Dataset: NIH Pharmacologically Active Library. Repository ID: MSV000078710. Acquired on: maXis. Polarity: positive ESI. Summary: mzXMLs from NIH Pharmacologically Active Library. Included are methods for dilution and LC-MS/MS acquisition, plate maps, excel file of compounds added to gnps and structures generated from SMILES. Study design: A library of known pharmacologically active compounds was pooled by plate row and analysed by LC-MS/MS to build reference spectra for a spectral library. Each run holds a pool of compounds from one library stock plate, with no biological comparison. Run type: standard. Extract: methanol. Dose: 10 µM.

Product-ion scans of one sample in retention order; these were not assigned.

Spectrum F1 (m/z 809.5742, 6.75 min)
174.1480  100
695.1326  92
85.9518  90
178.1232  90
472.7577  90
765.6059  90
746.1701  88
214.9376  86
257.1125  84
224.8683  80
203.1464  78
365.1951  78
391.8194  78
374.1801  76
407.3104  76
274.1992  72
472.0959  72
357.9290  70
503.2580  70
680.4761  70
685.4589  70
396.2521  68
312.9300  66
350.1101  66
485.2239  64
576.0930  64
807.5386  62
503.3072  60
504.3928  60
632.6135  60
447.0235  58
473.2036  58
483.6951  58
800.3211  58
223.0990  56
251.1730  56

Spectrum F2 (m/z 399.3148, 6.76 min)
190.1315  100
144.8125  98
191.1428  94
378.1407  94
133.9725  90
218.0741  90
118.8719  86
117.9644  84
146.0702  84
355.1970  84
365.1991  84
127.0587  82
223.8221  82
241.7778  82
92.0800  80
264.0359  80
253.1579  78
125.0565  76
323.2522  76
277.1072  74
277.1403  73
297.2359  73
313.1872  73
225.2745  69
384.1282  69
290.0535  67
396.3395  65
152.0107  61
175.9809  59
193.0572  57
268.2275  43
289.7858  41
345.8889  37
251.0312  35
267.1692  35
109.9661  24

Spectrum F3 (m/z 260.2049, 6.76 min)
245.1780  100
244.1699  40
229.1415  29
246.1719  26
230.1555  24
174.1218  21
61.0858  21
229.1686  20
246.1204  20
142.9551  18
170.0983  18
116.9807  18
98.0838  17
172.9577  17
214.1198  17
218.1623  17
197.0710  15
215.1099  15
219.1570  15
217.1375  15
235.1151  15
100.9427  13
126.1249  13
174.1008  13
221.1592  13
133.0504  12
171.1069  11
201.9003  11
258.2148  8
243.1135  6
147.0170  5
185.2401  5

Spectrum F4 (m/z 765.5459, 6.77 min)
353.8180  100
686.2291  74
129.9919  71
414.2770  71
244.0329  67
753.3313  61
133.9841  59
283.1732  59
417.2314  59
279.0787  58
309.1778  56
374.3093  56
762.9652  56
135.0898  55
583.9061  55
315.0462  53
360.9025  53
564.7328  53
589.4257  53
438.2722  52
686.4340  52
448.8771  50
515.7516  50
564.1181  48
671.5294  48
209.8675  47
312.1033  47
729.4605  47
456.3080  45
479.4500  45
609.7964  45
648.1461  45
337.1829  42
234.1030  41
685.3951  41
337.1098  39

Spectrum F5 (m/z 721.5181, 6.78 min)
685.4214  100
525.2962  71
374.3019  46
392.1743  41
397.3108  36
444.2885  36
612.2956  34
184.1662  33
308.1288  33
678.3080  32
685.5114  32
285.7680  32
649.6518  32
656.5692  32
278.9656  31
379.2290  31
609.6637  30
439.1977  29
444.7627  29
532.1103  29
234.1425  28
271.0381  28
719.9662  28
389.2552  27
502.4103  27
552.3342  27
637.0568  27
551.3009  26
558.2435  26
325.8984  26
403.1359  25
551.3570  25
419.9351  24
443.2071  24
495.3644  24
587.4270  24

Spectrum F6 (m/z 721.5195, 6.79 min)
685.4340  100
374.3013  58
433.6886  49
719.8117  46
179.1182  43
488.9755  43
148.1607  41
370.1144  41
301.1398  40
337.8375  40
461.3044  40
447.2132  38
668.9893  38
385.2682  36
445.2330  36
439.1895  35
184.8827  34
349.8907  33
496.3440  33
277.1371  32
498.9057  32
298.9266  32
421.4497  32
711.7713  32
713.3014  32
401.7386  31
413.1760  31
671.6843  31
394.9065  29
496.2952  29
570.4846  29
700.8593  29
495.2848  28
591.2731  27
469.0567  26
472.7884  26

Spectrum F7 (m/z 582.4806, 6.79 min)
368.3498  100
311.2951  73
369.3569  37
123.1173  21
394.3775  21
450.4388  21
312.2889  18
102.0909  17
110.0998  14
306.1651  14
313.3000  14
124.1280  13
249.2465  13
107.8871  12
114.0970  12
283.1063  12
287.3111  12
296.8106  11
346.4037  11
247.2490  10
103.1038  10
133.0435  10
163.7931  10
331.2027  10
371.1949  10
284.2527  10
262.1893  9
370.3570  9
229.0693  9
84.9803  9
115.0394  9
298.2010  9
307.1515  9
451.9776  9
369.3911  8
537.4816  8

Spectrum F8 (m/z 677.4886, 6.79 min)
677.4789  100
495.2600  13
607.4446  9
551.3271  8
331.9082  8
367.1987  7
340.2121  7
350.3674  7
675.4188  7
439.2092  7
385.1041  7
602.6274  7
383.1382  7
199.1160  7
349.2395  7
674.4054  7
384.1439  6
461.2702  6
598.9637  6
374.3613  6
158.9666  6
636.3337  6
119.0868  6
192.9853  6
356.9021  6
607.3742  6
663.4560  6
667.2711  6
297.7234  6
304.8432  6
312.2722  6
359.1692  6
502.2231  6
582.8631  6
557.4069  5
222.1015  5

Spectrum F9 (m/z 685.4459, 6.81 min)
505.3233  100
642.3979  98
107.9696  91
173.0415  85
221.1622  85
624.7443  82
175.1449  80
443.7350  79
669.0151  77
112.0463  74
228.1274  73
360.8043  73
426.7287  71
590.7457  71
441.2105  70
248.3110  65
293.9067  62
397.4696  62
633.4229  62
101.0587  61
133.0940  61
200.1057  61
223.0546  61
546.0052  61
299.2088  59
396.8152  59
362.8297  58
249.1554  56
597.9510  56
602.1682  56
683.7513  56
451.2671  55
289.1323  53
198.0810  52
321.2230  52
635.7013  52

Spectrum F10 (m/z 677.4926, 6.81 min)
495.2708  100
384.1478  89
439.2123  80
349.0126  67
551.3190  65
438.7141  60
187.1493  59
625.3364  59
554.5068  57
551.3314  55
327.0781  54
249.0988  44
299.8908  44
305.1908  44
496.0070  44
552.3246  44
331.2196  43
292.1011  40
165.1177  39
657.5693  39
165.0819  38
354.8633  38
533.2220  38
252.0824  37
279.0854  37
565.5372  37
170.1554  36
179.1022  36
495.2361  36
656.3499  36
648.5466  35
668.3666  35
413.3136  33
449.0628  33
485.8646  33
519.8685  33

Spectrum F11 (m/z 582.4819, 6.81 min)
368.3521  100
311.2986  61
102.0952  56
369.3572  40
312.3043  31
580.4062  24
133.0458  18
509.2546  18
328.3318  17
274.8820  15
326.3010  15
340.2342  15
215.8345  15
219.1836  14
115.0386  14
394.3721  14
267.0294  14
277.1503  13
131.0903  13
103.0957  13
276.1109  13
109.0602  12
311.0144  12
322.8981  12
370.3734  12
389.2239  12
301.2538  12
80.8898  12
195.0590  12
352.8903  12
120.0640  11
123.1167  11
169.1936  11
284.8134  11
360.2110  11
313.3141  11

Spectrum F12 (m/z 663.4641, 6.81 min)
495.2603  100
551.3263  56
439.2042  41
383.1411  39
384.1463  28
607.3933  26
552.3285  25
440.2121  23
441.2161  23
382.3399  19
608.3913  18
112.1158  17
327.0815  17
288.7568  16
551.3816  16
147.1112  15
495.3291  15
115.0835  15
296.1081  15
310.1200  14
328.0803  14
442.1852  14
423.8351  14
498.2747  13
549.0789  13
496.2673  13
327.0349  13
518.6077  12
180.1719  12
288.1754  12
311.1092  12
436.1125  12
489.3761  12
220.0684  12
563.3857  12
149.1362  12

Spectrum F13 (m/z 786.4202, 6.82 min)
328.1096  100
296.1419  75
295.1295  52
330.1266  41
297.1676  40
130.0577  39
281.1082  39
282.1259  39
294.1217  37
122.0965  36
150.9598  34
184.8854  34
329.1212  34
386.0069  34
420.7268  34
269.1443  33
283.1364  33
292.1895  33
465.1725  33
134.0440  32
615.4023  32
451.1571  31
150.0734  30
258.7972  30
328.1984  30
783.5474  30
123.1012  29
261.2620  29
686.6896  29
723.1262  29
326.3334  28
702.6888  28
297.1364  25
254.0962  25
297.1414  25
520.5858  25

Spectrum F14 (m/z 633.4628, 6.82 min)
418.2077  100
297.2463  92
219.1718  90
331.1508  86
622.9100  84
545.3915  82
580.7412  82
286.2191  80
311.1162  80
146.0029  78
422.2427  78
563.3952  78
136.9235  76
249.1365  76
363.7932  76
560.6963  76
589.3969  76
173.9984  75
436.8235  75
630.3633  75
185.8881  71
470.0746  71
574.7423  71
604.2849  71
325.1695  69
522.1854  69
197.0012  67
226.9475  67
437.2391  67
525.3876  67
619.2396  67
620.4090  67
393.0695  65
609.9587  65
310.1305  63
587.4319  63

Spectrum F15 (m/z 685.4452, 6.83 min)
609.4081  100
660.5070  64
501.2690  56
162.9104  53
409.2731  53
251.1857  47
254.0739  47
478.4265  46
312.1666  45
133.0871  44
388.7724  44
349.1799  43
641.1322  43
282.0991  42
327.0769  42
337.1317  42
396.7992  41
490.7065  41
441.1143  40
683.3914  40
408.0822  39
442.2394  39
466.5169  39
469.7897  39
571.6973  39
598.3987  39
657.8549  38
678.5361  38
324.9829  37
384.2414  37
502.1650  37
644.4575  37
472.8402  36
477.6867  36
318.8658  35
403.8835  35

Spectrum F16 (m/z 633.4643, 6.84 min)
86.0903  100
626.7057  98
571.2358  95
171.0470  93
408.3235  89
157.1251  88
547.3267  88
363.9450  84
438.2556  82
531.3576  81
515.9188  79
371.1335  77
446.7586  75
130.8852  74
319.7443  74
321.1801  74
630.4981  74
203.1097  72
539.0515  72
79.0884  67
581.2352  67
598.4669  67
609.9241  67
236.8792  65
374.2996  65
514.0851  65
600.1417  65
396.2127  63
495.2315  63
352.2549  61
299.0848  58
437.2184  58
421.8215  56
627.8073  56
289.2507  54
362.7879  54

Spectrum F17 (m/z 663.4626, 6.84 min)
495.2658  100
551.3303  59
383.1342  57
439.2013  50
552.3233  34
496.2634  30
327.0769  25
251.0413  23
384.1488  22
177.0518  22
329.2520  19
346.7871  17
482.2956  17
629.2892  17
440.8593  17
384.1906  16
459.3059  16
469.7768  16
496.1843  16
579.6720  16
426.7368  16
441.2024  16
232.1005  15
494.9658  15
214.1244  15
426.8396  15
367.1414  14
385.1410  14
206.9082  14
328.0722  14
441.5031  14
497.2697  14
603.2430  13
608.3693  13
663.4596  13
291.0678  13

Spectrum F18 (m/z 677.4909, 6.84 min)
551.3273  100
674.4414  85
259.1495  69
459.1992  69
551.3354  68
382.9355  61
261.9090  59
431.8626  59
564.3876  59
607.3921  58
648.4146  58
452.1552  55
495.2686  54
640.4017  54
185.8962  52
663.4443  52
664.5079  52
675.4859  51
159.0594  49
387.2238  49
612.2710  49
675.0515  49
496.1931  48
496.2701  48
552.3950  48
90.1177  46
334.7934  46
439.1888  46
631.2529  45
255.1568  44
343.1957  42
442.2018  42
602.7152  39
639.0275  39
675.5997  39
568.9785  38

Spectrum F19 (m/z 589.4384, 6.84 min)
250.1679  100
346.7778  100
402.1375  100
261.9154  98
161.0612  91
354.2037  91
362.0945  85
497.4574  85
326.2650  83
327.0024  83
335.8320  81
365.2219  77
321.9867  75
545.3571  75
301.9450  74
310.2146  74
393.1681  74
415.4364  74
270.1018  72
437.9431  72
546.3865  72
242.9025  68
329.2304  68
340.2084  68
434.7170  68
458.4617  68
271.1724  66
277.1735  66
418.2605  66
200.1029  64
267.0879  64
516.0771  64
354.7958  62
360.1429  62
487.6824  62
143.0122  58

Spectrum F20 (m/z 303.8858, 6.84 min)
301.8855  100
222.9635  75
194.9700  70
196.9698  60
224.9641  41
208.9554  34
123.1233  32
148.0388  32
193.9664  30
223.1021  30
144.0400  27
231.0949  26
212.2339  25
225.9621  25
145.0425  25
152.0450  24
172.0976  22
115.0578  22
276.1836  21
237.7684  20
116.0548  20
249.1836  20
259.1591  19
101.0407  17
147.0943  16
204.0382  16
213.2457  16
275.1625  16
98.0936  15
237.9556  15
291.1256  12
60.9288  11
50.0734  6

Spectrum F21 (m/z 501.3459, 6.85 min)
501.3407  100
168.0461  21
330.2423  19
453.3919  19
190.0574  18
276.7429  18
105.0733  17
392.2767  16
416.1953  16
455.3476  14
239.8907  14
499.3100  14
415.2823  13
416.2603  13
262.2989  13
99.1134  12
246.0861  11
365.0926  11
489.0458  10
421.3393  8
210.2511  7
301.1432  7
327.8271  7
213.1498  4

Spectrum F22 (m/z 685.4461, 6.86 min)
378.2995  100
322.1869  96
444.2550  95
115.0664  93
553.4481  91
115.0813  87
432.8187  87
371.1604  86
341.0129  84
97.0635  82
252.0540  80
303.8884  79
395.2863  77
633.3350  75
609.4673  73
293.2110  71
584.5027  71
311.0741  70
444.3138  70
101.0587  68
656.1614  68
300.8912  66
344.1515  66
492.8650  66
385.1666  64
450.1643  64
152.0720  63
401.2640  63
415.4325  63
518.8480  63
576.5091  63
658.1921  63
329.1980  61
360.8761  61
384.7800  61
425.1884  61

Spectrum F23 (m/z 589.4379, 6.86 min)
393.2033  100
241.9326  80
391.1778  74
584.4932  74
179.1208  68
270.0789  63
392.1901  62
221.0320  58
585.8990  54
335.2816  51
545.3450  51
585.4174  50
256.1402  49
537.5601  49
189.9121  47
223.1319  47
548.2305  47
214.1652  46
332.8879  46
507.5314  46
547.3967  43
582.8679  43
205.7619  42
406.2109  41
578.5419  41
587.8469  41
372.3577  39
394.1910  39
324.0293  38
499.2036  38
529.3777  38

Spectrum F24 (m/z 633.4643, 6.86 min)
265.9572  100
500.9884  86
298.2422  80
304.1556  80
520.3678  78
286.0642  77
219.0275  72
574.5706  72
541.9343  67
631.4681  67
357.1541  64
313.2120  62
305.1109  61
490.3276  61
308.9155  59
327.1573  59
213.0947  58
381.2355  58
200.9682  56
395.1993  56
509.8162  56
631.4182  56
139.0111  55
301.1398  55
624.2668  55
182.8998  53
618.1060  53
312.0718  52
368.8252  52
361.2051  50
488.4036  50
296.6872  48
131.8365  47
203.0502  47
392.8644  47
471.2188  44

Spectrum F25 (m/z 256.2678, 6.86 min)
256.2649  100
171.1013  51
92.9664  34
159.0921  33
208.1125  33
135.1199  31
178.9158  28
184.1258  28
230.1187  28
224.1498  27
250.1365  27
168.0797  25
172.1629  25
196.9510  24
102.0857  23
158.0645  23
239.2500  23
197.1018  23
130.1281  22
135.0182  21
196.1167  20
154.9745  19
182.1004  19
156.0741  17
130.0691  13

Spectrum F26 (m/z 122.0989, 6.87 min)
107.0734  100
108.0793  63
67.3144  51
83.8266  45
86.1161  43
106.6440  16

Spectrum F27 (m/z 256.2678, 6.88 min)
184.1133  100
171.1023  85
168.0926  80
214.2235  78
196.1140  72
116.1149  71
238.1123  70
141.0720  64
182.0844  64
197.1114  64
102.0913  63
184.9991  63
128.0658  60
142.9956  60
152.1432  58
170.0958  58
172.1107  58
179.0889  56
181.0840  55
237.0785  55
158.1434  53
199.1216  53
198.1251  51
211.1353  51
241.1594  51
184.0826  50
165.0615  49
200.1974  49
213.1296  49
208.2015  45
155.0861  44
183.0929  44
209.1071  44
198.0250  43
100.0111  41
130.0759  41

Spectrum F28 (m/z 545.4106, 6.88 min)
391.2054  100
216.1709  96
329.7977  96
319.1717  88
302.8866  86
515.2999  86
521.0809  84
184.8882  82
442.4699  82
289.1696  78
322.2691  78
339.7498  78
446.1407  78
477.3694  76
483.8531  76
239.0623  73
380.1211  73
126.9690  71
230.1580  71
166.9000  69
516.2084  69
283.8972  67
358.9694  67
396.2802  67
341.1857  65
543.3902  61
247.2052  59
496.7211  59
257.2723  57
398.7484  57
332.1767  55
362.7577  55
528.3571  55
529.4007  55

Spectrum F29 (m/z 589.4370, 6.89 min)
587.4083  100
334.2220  76
170.0802  75
328.1480  73
394.2119  72
152.8560  71
345.0382  61
439.0436  61
527.3511  61
315.1877  60
157.0877  59
256.2518  56
414.8972  56
113.9887  55
288.1653  53
553.7245  53
340.6566  52
415.2135  52
517.4255  52
262.1217  51
489.3058  51
167.8578  49
442.3275  49
569.7386  48
585.9955  48
110.9850  47
327.8849  47
467.2784  47
321.8583  45
327.2221  45
257.1478  44
392.2060  44
441.3110  44
281.9288  43
301.1226  43
518.5988  41

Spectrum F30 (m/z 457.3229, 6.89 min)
106.0795  100
130.0646  89
177.1419  72
367.1835  64
288.9294  61
283.2504  59
147.1137  57
414.4190  57
164.1168  54
371.1490  49
266.8051  48
316.3052  46
437.2689  46
107.8890  44
324.8790  44
421.1353  44
225.2328  43
311.1057  41
433.0755  38
312.2195  30
401.8703  25
